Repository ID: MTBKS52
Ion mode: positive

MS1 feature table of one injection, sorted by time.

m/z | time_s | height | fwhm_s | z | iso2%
103.960 | 1040 | 2.2e1 | 4 | - | -
784.737 | 1040 | 1.8e1 | 5 | - | -
511.504 | 1040 | 1.6e1 | 4 | - | -
553.552 | 1040 | 3.7e1 | 8 | - | -
560.511 | 1040 | 3.4e1 | 5 | - | -
399.316 | 1040 | 2.7e1 | 3 | - | -
764.727 | 1040 | 1.5e1 | 3 | - | -
800.759 | 1040 | 1.3e1 | 4 | - | -
661.630 | 1041 | 4.4e1 | 4 | - | -
129.991 | 1041 | 2.2e1 | 16 | - | -
612.649 | 1041 | 1.9e1 | 3 | - | -
658.617 | 1041 | 4.4e1 | 3 | - | -
182.191 | 1041 | 3.6e1 | 12 | - | -
577.554 | 1041 | 3.6e1 | 9 | - | -
265.967 | 1041 | 3.2e1 | 14 | - | -
640.667 | 1041 | 2.9e1 | 6 | - | -
217.110 | 1041 | 2.7e1 | 4 | - | -
498.511 | 1041 | 1.9e1 | 4 | - | -
745.744 | 1041 | 1.5e1 | 4 | - | -
621.443 | 1041 | 1.3e1 | 5 | - | -
567.568 | 1042 | 3.9e1 | 17 | - | -
677.654 | 1042 | 3.8e1 | 6 | - | -
656.609 | 1042 | 3.6e1 | 5 | - | -
535.493 | 1042 | 2.7e1 | 5 | - | -
761.729 | 1042 | 2.0e1 | 4 | - | -
507.466 | 1042 | 2.0e1 | 3 | - | -
441.306 | 1042 | 1.4e1 | 6 | - | -
513.527 | 1042 | 8.6e0 | 6 | - | -
421.333 | 1042 | 8.1e0 | 5 | - | -
557.469 | 1042 | 1.4e1 | 4 | - | -
763.700 | 1042 | 9.1e0 | 7 | - | -
536.522 | 1043 | 4.2e1 | 9 | - | -
519.472 | 1043 | 1.5e1 | 6 | - | -
630.587 | 1043 | 4.4e1 | 4 | - | -
562.541 | 1043 | 4.1e1 | 6 | - | -
615.563 | 1043 | 3.2e1 | 7 | - | -
716.713 | 1043 | 2.7e1 | 6 | - | -
558.507 | 1043 | 1.9e1 | 3 | - | -
603.561 | 1044 | 4.3e1 | 6 | - | -
182.195 | 1044 | 4.1e1 | 5 | - | -
105.958 | 1044 | 8.1e0 | 4 | - | -
655.582 | 1044 | 2.8e1 | 6 | - | -
547.485 | 1044 | 2.8e1 | 4 | - | -
700.659 | 1044 | 2.7e1 | 3 | - | -
503.429 | 1044 | 8.1e0 | 5 | - | -
601.539 | 1045 | 3.2e1 | 8 | - | -
707.661 | 1045 | 2.7e1 | 4 | - | -
544.482 | 1045 | 1.9e1 | 4 | - | -
571.607 | 1045 | 1.9e1 | 7 | - | -
274.173 | 1045 | 1.1e1 | 3 | - | -
589.545 | 1045 | 3.7e1 | 14 | - | -
149.026 | 1045 | 8.1e0 | 5 | - | -
663.648 | 1046 | 4.1e1 | 5 | - | -
524.517 | 1046 | 3.9e1 | 7 | - | -
522.508 | 1046 | 3.7e1 | 14 | - | -
644.607 | 1046 | 3.5e1 | 3 | - | -
597.618 | 1046 | 3.3e1 | 6 | - | -
643.595 | 1046 | 3.1e1 | 4 | - | -
443.339 | 1046 | 2.6e1 | 6 | - | -
520.484 | 1046 | 2.5e1 | 15 | - | -
612.546 | 1046 | 2.2e1 | 4 | - | -
768.718 | 1046 | 1.2e1 | 5 | - | -
713.662 | 1046 | 1.0e1 | 6 | - | -
593.574 | 1046 | 4.4e1 | 8 | - | -
658.622 | 1046 | 4.1e1 | 6 | - | -
651.658 | 1046 | 4.0e1 | 5 | - | -
684.633 | 1046 | 3.7e1 | 8 | - | -
699.646 | 1046 | 2.8e1 | 4 | - | -
556.564 | 1046 | 2.6e1 | 6 | - | -
129.995 | 1046 | 2.2e1 | 7 | - | -
534.500 | 1047 | 3.2e1 | 6 | - | -
671.611 | 1047 | 3.1e1 | 5 | - | -
561.515 | 1047 | 2.9e1 | 7 | - | -
511.502 | 1047 | 2.1e1 | 8 | - | -
103.956 | 1047 | 2.0e1 | 5 | - | -
674.644 | 1047 | 4.2e1 | 3 | - | -
714.667 | 1047 | 3.2e1 | 9 | - | -
732.744 | 1047 | 2.1e1 | 5 | - | -
619.594 | 1048 | 4.4e1 | 3 | - | -
563.528 | 1048 | 3.6e1 | 7 | - | -
696.661 | 1048 | 3.2e1 | 7 | - | -
673.632 | 1048 | 3.0e1 | 9 | - | -
672.642 | 1048 | 4.2e1 | 10 | - | -
661.644 | 1048 | 4.1e1 | 6 | - | -
508.488 | 1048 | 3.8e1 | 6 | - | -
642.601 | 1048 | 2.7e1 | 7 | - | -
585.504 | 1048 | 2.1e1 | 4 | - | -
740.695 | 1048 | 2.0e1 | 3 | - | -
761.741 | 1048 | 1.3e1 | 3 | - | -
739.726 | 1048 | 1.3e1 | 5 | - | -
633.605 | 1049 | 3.8e1 | 10 | - | -
539.535 | 1049 | 2.8e1 | 7 | - | -
498.500 | 1049 | 1.6e1 | 6 | - | -
555.464 | 1049 | 1.0e1 | 7 | - | -
686.644 | 1049 | 3.6e1 | 3 | - | -
339.350 | 1049 | 2.9e1 | 5 | - | -
549.517 | 1049 | 2.7e1 | 5 | - | -
691.673 | 1049 | 2.7e1 | 4 | - | -
683.627 | 1049 | 2.5e1 | 5 | - | -
509.479 | 1049 | 2.4e1 | 8 | - | -
331.215 | 1049 | 1.1e1 | 4 | - | -
627.664 | 1049 | 1.0e1 | 5 | - | -
726.740 | 1049 | 8.1e0 | 4 | - | -
693.671 | 1050 | 3.4e1 | 5 | - | -
547.493 | 1050 | 2.7e1 | 6 | - | -
559.493 | 1050 | 2.6e1 | 6 | - | -
561.503 | 1050 | 2.3e1 | 3 | - | -
529.436 | 1050 | 1.5e1 | 6 | - | -
588.551 | 1050 | 4.4e1 | 5 | - | -
619.601 | 1050 | 4.3e1 | 6 | - | -
677.671 | 1050 | 4.3e1 | 6 | - | -
603.562 | 1050 | 4.2e1 | 5 | - | -
577.545 | 1050 | 3.7e1 | 7 | - | -
670.624 | 1050 | 3.2e1 | 7 | - | -
642.574 | 1050 | 2.7e1 | 4 | - | -
685.628 | 1050 | 2.4e1 | 4 | - | -
215.130 | 1050 | 1.8e1 | 11 | - | -
612.653 | 1050 | 1.5e1 | 4 | - | -
491.435 | 1050 | 1.1e1 | 5 | - | -
537.525 | 1051 | 3.0e1 | 5 | - | -
675.654 | 1051 | 2.9e1 | 4 | - | -
558.490 | 1051 | 1.7e1 | 4 | - | -
304.980 | 1051 | 1.3e1 | 5 | - | -
124.090 | 1051 | 1.2e1 | 4 | - | -
526.531 | 1051 | 3.7e1 | 16 | - | -
616.586 | 1051 | 3.5e1 | 5 | - | -
600.554 | 1051 | 3.5e1 | 6 | - | -
535.495 | 1051 | 3.0e1 | 13 | - | -
712.663 | 1051 | 2.4e1 | 6 | - | -
518.465 | 1051 | 2.1e1 | 7 | - | -
506.470 | 1051 | 2.1e1 | 7 | - | -
531.459 | 1052 | 2.7e1 | 4 | - | -
625.655 | 1052 | 2.4e1 | 5 | - | -
705.692 | 1052 | 2.4e1 | 6 | - | -
217.109 | 1052 | 2.4e1 | 7 | - | -
667.578 | 1052 | 2.2e1 | 4 | - | -
480.453 | 1052 | 1.7e1 | 5 | - | -
637.632 | 1052 | 3.8e1 | 13 | - | -
524.509 | 1052 | 3.8e1 | 4 | - | -
687.651 | 1052 | 2.5e1 | 5 | - | -
683.641 | 1052 | 2.1e1 | 3 | - | -
630.591 | 1053 | 4.4e1 | 11 | - | -
665.659 | 1053 | 3.9e1 | 5 | - | -
645.607 | 1053 | 3.7e1 | 6 | - | -
615.558 | 1053 | 3.6e1 | 6 | - | -
548.527 | 1053 | 3.4e1 | 4 | - | -
567.567 | 1053 | 3.3e1 | 11 | - | -
718.662 | 1053 | 3.2e1 | 6 | - | -
682.646 | 1053 | 2.8e1 | 5 | - | -
572.528 | 1053 | 2.7e1 | 5 | - | -
758.728 | 1053 | 2.1e1 | 4 | - | -
494.467 | 1053 | 1.9e1 | 13 | - | -
399.309 | 1053 | 1.5e1 | 6 | - | -
524.524 | 1053 | 3.5e1 | 8 | - | -
569.585 | 1053 | 2.1e1 | 7 | - | -
557.471 | 1053 | 2.0e1 | 4 | - | -
556.593 | 1053 | 2.0e1 | 5 | - | -
731.716 | 1053 | 1.3e1 | 5 | - | -
538.530 | 1054 | 4.4e1 | 7 | - | -
673.642 | 1054 | 3.5e1 | 6 | - | -
520.480 | 1054 | 2.6e1 | 6 | - | -
701.660 | 1054 | 1.8e1 | 5 | - | -
575.518 | 1054 | 4.1e1 | 4 | - | -
273.174 | 1054 | 3.6e1 | 11 | - | -
716.683 | 1054 | 2.5e1 | 3 | - | -
730.700 | 1054 | 2.5e1 | 8 | - | -
599.515 | 1054 | 2.4e1 | 4 | - | -
516.474 | 1054 | 9.1e0 | 4 | - | -
715.673 | 1055 | 1.8e1 | 10 | - | -
593.571 | 1055 | 4.2e1 | 7 | - | -
560.520 | 1055 | 2.9e1 | 4 | - | -
201.237 | 1056 | 4.3e1 | 4 | - | -
651.646 | 1056 | 3.7e1 | 7 | - | -
172.194 | 1056 | 3.3e1 | 3 | - | -
614.562 | 1056 | 3.2e1 | 7 | - | -
718.699 | 1056 | 2.9e1 | 6 | - | -
740.706 | 1056 | 2.1e1 | 4 | - | -
533.465 | 1056 | 1.7e1 | 4 | - | -
659.611 | 1056 | 3.6e1 | 6 | - | -
129.991 | 1056 | 3.1e1 | 12 | - | -
748.722 | 1056 | 2.7e1 | 6 | - | -
496.492 | 1056 | 2.3e1 | 8 | - | -
197.981 | 1056 | 1.8e1 | 3 | - | -
529.440 | 1056 | 1.2e1 | 5 | - | -
359.239 | 1057 | 1.2e1 | 5 | - | -
579.566 | 1057 | 3.6e1 | 4 | - | -
738.705 | 1057 | 2.5e1 | 5 | - | -
598.825 | 1057 | 1.8e1 | 3 | - | -
902.710 | 1057 | 1.6e1 | 4 | - | -
469.930 | 1058 | 4.2e1 | 12 | - | -
724.666 | 1058 | 3.6e1 | 3 | - | -
691.660 | 1058 | 3.0e1 | 4 | - | -
747.692 | 1058 | 2.2e1 | 4 | - | -
531.396 | 1058 | 2.2e1 | 5 | - | -
780.726 | 1058 | 1.6e1 | 7 | - | -
710.679 | 1058 | 4.1e1 | 4 | - | -
642.600 | 1058 | 3.9e1 | 11 | - | -
615.552 | 1058 | 2.8e1 | 8 | - | -
841.814 | 1058 | 1.6e1 | 4 | - | -
756.628 | 1058 | 1.2e1 | 4 | - | -
